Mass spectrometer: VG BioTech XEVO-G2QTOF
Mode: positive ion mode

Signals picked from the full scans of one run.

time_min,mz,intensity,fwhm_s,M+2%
2.43,202.106,2.4e2,4,-
2.44,158.081,3.8e2,4,-
2.44,234.112,3.1e2,3,-
2.44,157.134,2.4e2,3,-
2.44,249.124,1.7e2,3,-
2.44,171.994,1.9e2,6,-
2.45,141.962,1.9e2,2,-
2.45,154.990,1.4e2,8,-
2.45,116.069,1.4e2,5,-
2.45,199.986,1.2e2,3,-
2.45,142.121,2.1e2,7,-
2.45,307.084,1.5e2,6,-
2.46,481.201,2.4e2,4,-
2.46,660.186,2.3e2,5,-
2.46,253.146,1.7e2,3,-
2.46,447.106,1.3e2,4,-
2.46,516.237,1.2e2,2,-
2.47,283.167,3.0e2,4,-
2.47,660.159,2.1e2,6,-
2.47,157.050,1.8e2,6,-
2.47,449.044,1.8e2,4,-
2.47,135.041,1.6e2,2,-
2.47,177.055,1.6e2,5,-
2.48,660.173,3.4e2,5,-
2.48,726.216,2.7e2,5,-
2.48,396.128,2.4e2,5,-
2.48,193.069,2.3e2,5,-
2.48,135.045,2.1e2,5,-
2.48,693.191,2.0e2,4,-
2.48,151.036,1.8e2,6,-
2.48,111.043,1.7e2,4,-
2.48,393.057,1.7e2,5,-
2.48,605.230,1.5e2,7,-
2.48,736.662,1.3e2,4,-
2.48,763.112,1.2e2,7,-
2.48,1417.395,1.2e2,5,-
2.51,139.038,3.8e2,5,-
2.51,711.219,1.2e2,5,-
2.52,308.091,3.3e2,9,-
2.52,689.166,3.1e2,5,-
2.52,320.165,2.7e2,4,-
2.52,295.063,2.3e2,2,-
2.52,164.045,2.0e2,5,-
2.52,243.135,1.5e2,5,-
2.53,327.110,2.4e2,6,-
2.53,735.648,1.5e2,6,-
2.53,281.104,1.2e2,7,-
2.53,158.000,1.2e2,6,-
2.54,235.147,3.8e2,4,-
2.54,339.155,1.2e2,3,-
2.54,723.169,1.2e2,5,-
2.54,397.190,2.1e2,2,-
2.54,341.064,2.6e2,1,-
2.54,660.150,1.7e2,2,-
2.54,706.168,1.7e2,2,-
2.54,141.092,1.4e2,5,-
2.55,186.956,2.7e2,2,-
2.55,179.036,2.0e2,5,-
2.55,397.199,2.0e2,1,-
2.55,356.104,1.8e2,2,-
2.55,298.161,1.5e2,1,-
2.55,128.950,3.4e2,10,-
2.55,710.189,2.6e2,1,-
2.55,660.173,1.6e2,2,-
2.55,130.052,1.5e2,6,-
2.55,164.040,1.4e2,2,-
2.55,199.990,1.2e2,1,-
2.55,515.128,3.7e2,1,-
2.55,142.123,3.5e2,1,-
2.55,149.930,1.3e2,1,-
2.56,660.247,1.4e2,3,-
2.56,281.095,1.6e2,2,-
2.57,89.506,1.7e2,2,-
2.57,336.120,1.2e2,1,-
2.57,105.070,3.8e2,1,-
2.57,139.039,3.1e2,2,-
2.57,135.100,2.5e2,1,-
2.57,319.078,2.2e2,2,-
2.57,314.181,1.4e2,1,-
2.57,199.061,1.2e2,1,-
2.57,154.988,2.0e2,1,-
2.57,199.986,1.7e2,1,-
2.57,112.018,1.7e2,2,-
2.57,181.050,1.7e2,1,-
2.57,691.162,1.4e2,2,-
2.57,337.110,1.4e2,1,-
2.58,111.020,3.5e2,3,-
2.58,517.122,3.1e2,1,-
2.58,122.096,2.7e2,3,-
2.58,229.155,1.9e2,2,-
2.58,747.162,1.8e2,2,-
2.58,179.032,1.4e2,1,-
2.58,169.085,1.2e2,2,-
2.58,709.183,3.7e2,2,-
2.58,169.977,3.0e2,2,-
2.58,382.058,1.9e2,1,-
2.58,229.159,1.7e2,1,-
2.59,762.100,1.3e2,2,-
2.59,251.133,1.7e2,1,-
2.59,113.058,1.7e2,2,-
2.60,171.993,2.9e2,2,-
2.60,130.053,1.4e2,1,-
2.60,168.066,2.4e2,2,-
2.60,308.083,1.5e2,1,-
2.60,186.956,3.3e2,2,-
2.60,692.185,3.1e2,1,-
2.60,182.986,3.1e2,7,-
2.60,112.020,1.3e2,1,-
2.61,518.132,1.6e2,2,-
2.61,691.208,2.8e2,2,-
2.61,113.963,1.7e2,5,-
2.61,111.984,1.3e2,2,-
2.61,138.053,1.3e2,5,-
2.61,148.059,1.8e2,4,-
2.61,171.102,1.6e2,1,-
2.61,115.075,1.6e2,3,-
2.61,229.148,1.5e2,1,-
2.62,325.066,2.4e2,2,-
2.62,202.951,3.4e2,4,-
2.62,447.120,2.4e2,2,-
2.62,726.228,1.6e2,1,-
2.62,747.171,1.4e2,5,-
2.62,693.194,1.2e2,1,-
2.63,111.018,3.1e2,2,-
2.63,110.019,3.0e2,12,-
2.63,141.959,2.6e2,2,-
2.63,158.115,2.2e2,2,-
2.63,317.102,2.0e2,1,-
2.63,154.991,1.6e2,1,-
2.63,273.053,1.5e2,4,-
2.63,374.081,1.3e2,6,-
2.63,710.186,2.2e2,5,-
2.63,89.505,1.5e2,1,-
2.63,273.066,1.2e2,2,-
2.63,708.192,1.5e2,7,-
2.63,153.091,1.5e2,2,-
2.63,450.042,1.2e2,3,-
2.65,762.103,4.0e2,8,-
2.65,157.049,2.4e2,6,-
2.65,370.115,1.6e2,4,-
2.65,764.110,1.4e2,6,-
2.65,135.040,1.4e2,9,-
2.65,450.050,1.3e2,10,-
2.68,762.117,3.4e2,9,-
2.68,229.156,2.9e2,7,-
2.68,288.018,2.9e2,6,-
2.68,377.083,2.6e2,8,-
2.68,689.180,1.8e2,9,-
2.68,111.042,1.2e2,8,-
2.70,500.127,3.4e2,8,-
2.70,395.057,3.2e2,7,-
2.70,177.054,2.4e2,5,-
2.70,748.156,1.3e2,9,-
2.70,377.090,1.2e2,11,-
2.70,148.064,1.2e2,9,-
2.71,335.075,2.5e2,6,-
2.71,135.044,2.2e2,5,-
2.71,235.138,1.7e2,9,-
2.73,728.184,2.5e2,5,-
2.73,763.125,2.4e2,10,-
2.73,551.117,2.1e2,9,-
2.73,601.085,1.7e2,10,-
2.73,501.141,1.6e2,9,-
2.74,747.153,3.5e2,8,-
2.74,374.075,1.9e2,11,-
2.74,447.113,1.8e2,10,-
2.74,454.023,1.2e2,5,-
2.76,449.039,2.0e2,6,-
2.77,354.095,4.0e2,10,-
2.77,692.174,2.7e2,8,-
2.77,308.091,2.6e2,19,-
2.77,182.983,2.3e2,11,-
2.78,498.011,1.8e2,9,-
2.81,498.004,1.8e2,7,-
2.81,127.074,1.2e2,10,-
2.81,154.989,1.2e2,5,-
2.81,142.123,3.1e2,4,-
2.81,186.957,2.9e2,7,-
2.81,199.991,1.4e2,5,-
2.82,169.978,1.7e2,2,-
2.82,113.963,1.5e2,2,-
2.82,637.928,1.2e2,5,-
2.83,158.002,1.8e2,7,-
2.84,128.950,2.2e2,5,-
2.84,707.176,1.5e2,3,-
2.84,111.020,2.7e2,8,-
2.85,327.115,2.2e2,2,-
2.85,137.058,2.0e2,2,-
2.85,157.045,1.9e2,1,-
2.85,137.061,1.3e2,3,-
2.86,202.952,2.8e2,7,-
2.86,344.114,2.7e2,3,-
2.86,302.122,2.6e2,1,-
2.86,191.086,1.2e2,4,-
2.86,114.126,1.2e2,4,-
2.86,128.947,2.5e2,2,-
2.86,141.958,2.2e2,3,-
2.86,199.988,1.4e2,4,-
2.86,115.074,1.2e2,4,-
2.87,393.063,3.1e2,3,-
2.87,307.082,2.2e2,3,-
2.87,354.089,1.4e2,3,-
2.87,98.984,1.2e2,3,-
2.87,308.099,1.2e2,5,-
2.87,202.947,2.0e2,2,-
2.89,182.986,1.8e2,2,-
2.89,171.992,2.3e2,2,-
2.89,112.017,1.4e2,6,-
2.90,177.054,2.6e2,4,-
2.90,169.978,2.1e2,4,-
2.90,707.194,1.7e2,3,-
2.90,515.122,1.2e2,3,-
2.91,137.060,1.3e2,2,-
2.92,709.218,3.4e2,4,-
2.92,465.111,3.2e2,4,-
2.92,628.147,1.8e2,5,-
2.93,355.109,2.9e2,4,-
2.93,611.153,2.7e2,3,-
2.93,515.129,2.6e2,5,-
2.93,811.166,1.7e2,6,-
2.93,349.128,1.7e2,4,-
2.96,414.070,2.1e2,4,-
2.96,414.228,1.5e2,3,-
2.97,308.086,2.1e2,4,-
2.98,407.129,1.8e2,4,-
2.98,180.100,2.6e2,3,-
2.98,171.988,1.4e2,3,-
2.99,202.951,3.0e2,10,-
2.99,113.962,1.3e2,7,-
2.99,515.122,1.7e2,5,-
3.00,186.957,2.5e2,3,-
3.00,165.089,2.3e2,3,-
3.00,139.042,1.3e2,3,-
3.01,202.948,2.0e2,6,-
3.01,393.056,1.7e2,2,-
3.01,127.070,1.2e2,3,-
3.01,158.005,1.8e2,1,-
3.01,707.182,1.4e2,1,-
3.01,181.052,1.8e2,3,-
3.01,149.079,1.7e2,1,-
3.02,130.159,4.0e2,4,-
3.02,181.046,3.1e2,2,-
3.03,149.072,2.3e2,4,-
3.03,443.226,1.3e2,3,-
3.03,795.193,1.3e2,3,-
3.03,325.072,2.8e2,3,-
3.03,169.085,2.1e2,3,-
3.03,494.225,1.6e2,6,-
3.03,153.090,1.2e2,3,-
3.04,355.115,3.2e2,6,-
3.04,811.141,1.5e2,3,-
3.04,353.090,1.4e2,8,-
3.04,142.121,1.4e2,6,-
3.05,450.098,3.6e2,5,-
3.05,612.142,1.4e2,5,-
3.06,795.172,3.3e2,6,-
3.07,175.143,3.5e2,4,-
3.10,393.065,2.6e2,5,-
3.11,141.957,2.9e2,4,-
3.11,182.979,1.2e2,5,-
3.12,131.069,2.4e2,3,-
3.12,419.127,1.4e2,5,-
3.12,339.070,1.4e2,5,-
3.12,190.085,1.4e2,4,-
3.13,181.051,2.7e2,6,-
3.13,219.149,2.7e2,3,-
3.13,596.175,1.6e2,7,-
3.15,776.192,2.4e2,3,-
3.16,393.058,2.9e2,4,-
3.16,354.095,2.0e2,3,-
3.16,398.584,1.2e2,4,-
3.16,353.074,1.2e2,3,-
3.18,169.972,1.5e2,7,-
3.19,237.151,1.8e2,4,-
3.20,710.201,1.4e2,3,-
3.20,288.013,1.1e2,6,-
3.21,145.029,3.4e2,3,-
3.21,790.154,1.9e2,3,-
3.24,512.021,1.2e2,5,-
3.24,417.204,1.2e2,3,-
3.24,691.185,2.0e2,4,-
3.24,450.213,1.6e2,3,-
3.24,366.164,1.5e2,3,-
3.25,709.192,2.3e2,4,-
3.25,288.021,1.7e2,2,-
3.25,517.127,1.5e2,2,-
3.25,130.049,1.8e2,2,-
3.25,142.125,1.5e2,8,-
3.25,207.070,1.2e2,4,-
3.26,127.075,2.8e2,9,-
3.26,308.089,2.6e2,5,-
3.26,209.116,1.3e2,1,-
3.26,148.061,1.5e2,6,-
3.26,153.127,1.4e2,2,-
3.27,111.020,3.8e2,3,-
3.27,295.106,2.1e2,1,-
3.27,169.085,1.9e2,3,-
3.27,421.192,1.9e2,3,-
3.27,97.030,1.3e2,2,-
3.27,355.097,1.1e2,2,-
3.28,182.985,2.3e2,7,-
3.28,448.219,3.8e2,2,-
3.28,409.196,1.8e2,2,-
3.28,450.209,1.7e2,2,-
3.28,199.987,1.2e2,6,-
3.29,325.143,3.9e2,3,-
3.29,141.959,2.2e2,3,-
3.29,289.065,1.4e2,2,-
3.30,325.137,3.7e2,2,-
3.30,443.118,1.2e2,2,-
3.30,302.124,2.7e2,2,-
3.30,374.147,2.4e2,2,-
3.30,206.081,2.1e2,2,-
3.30,147.044,2.0e2,2,-
3.30,165.055,1.4e2,2,-
3.30,409.186,1.2e2,2,-
3.31,169.977,2.5e2,9,-
3.31,145.050,2.4e2,1,-
3.31,175.088,1.7e2,2,-
3.31,405.165,1.5e2,3,-
3.31,183.105,1.2e2,3,-
3.31,253.146,1.2e2,3,-
3.31,89.507,1.8e2,2,-
3.31,374.138,1.6e2,2,-
3.31,314.069,1.5e2,2,-
3.31,113.966,1.3e2,2,-
3.31,302.145,1.2e2,2,-
3.31,130.966,3.7e2,11,-
3.31,202.951,2.1e2,4,-
3.31,457.109,1.5e2,3,-
3.31,115.039,1.3e2,3,-
3.32,395.073,3.9e2,2,-
3.32,182.079,3.7e2,2,-
3.32,128.950,2.9e2,6,-
3.32,289.077,1.7e2,1,-
3.32,307.097,1.5e2,2,-
3.32,186.956,2.5e2,5,-
3.32,142.121,2.2e2,5,-
3.32,949.238,1.7e2,2,-
3.32,429.038,1.5e2,1,-
3.33,425.083,2.1e2,1,-
3.33,175.054,1.5e2,2,-
3.34,129.054,3.2e2,2,-
3.34,757.231,2.1e2,2,-
3.34,307.090,1.3e2,2,-
3.35,175.060,3.0e2,3,-
3.35,485.017,2.5e2,2,-
3.35,408.184,2.0e2,2,-
3.35,337.094,1.5e2,2,-
3.35,173.018,3.2e2,2,-
3.35,393.069,2.4e2,2,-
3.35,128.142,1.9e2,3,-
3.35,183.101,1.4e2,3,-
3.35,141.091,1.2e2,5,-
3.35,142.124,1.2e2,2,-
3.35,112.016,1.9e2,4,-
3.35,393.089,1.7e2,2,-
3.35,102.033,1.4e2,2,-
3.35,757.210,1.3e2,2,-
3.36,111.042,1.6e2,3,-
3.36,175.148,3.7e2,4,-
3.36,139.038,2.9e2,3,-
3.36,422.235,1.5e2,2,-
3.36,130.049,1.4e2,5,-
3.36,111.046,1.3e2,4,-
3.36,184.983,1.2e2,4,-
3.36,179.108,1.2e2,4,-
3.37,128.952,2.4e2,1,-
3.37,171.101,1.8e2,4,-
3.38,171.099,2.5e2,1,-
3.38,624.280,1.8e2,3,-
3.38,949.280,1.4e2,2,-
3.38,709.195,1.3e2,5,-
3.38,112.017,1.7e2,6,-
3.38,130.970,1.6e2,2,-
3.38,434.272,1.3e2,3,-
3.38,167.140,1.2e2,3,-
3.38,164.039,1.2e2,2,-
3.39,391.089,2.4e2,3,-
3.39,173.132,2.3e2,4,-
3.39,485.023,1.4e2,3,-
3.41,442.134,1.3e2,2,-
3.42,191.140,3.0e2,3,-
3.42,627.156,1.9e2,3,-
3.42,355.099,1.5e2,4,-
3.42,202.951,2.0e2,3,-
3.42,528.272,1.7e2,3,-
3.42,175.143,1.4e2,1,-
3.42,185.116,1.8e2,4,-
3.43,426.081,1.9e2,1,-
3.43,208.072,1.4e2,3,-
3.43,149.022,1.3e2,4,-
3.43,182.979,1.2e2,4,-
3.44,186.956,3.4e2,6,-
3.44,147.045,2.9e2,2,-
3.44,171.993,2.3e2,6,-
3.44,226.077,1.2e2,3,-
3.44,128.950,2.6e2,9,-
3.44,177.053,3.0e2,2,-
3.44,404.149,2.6e2,1,-
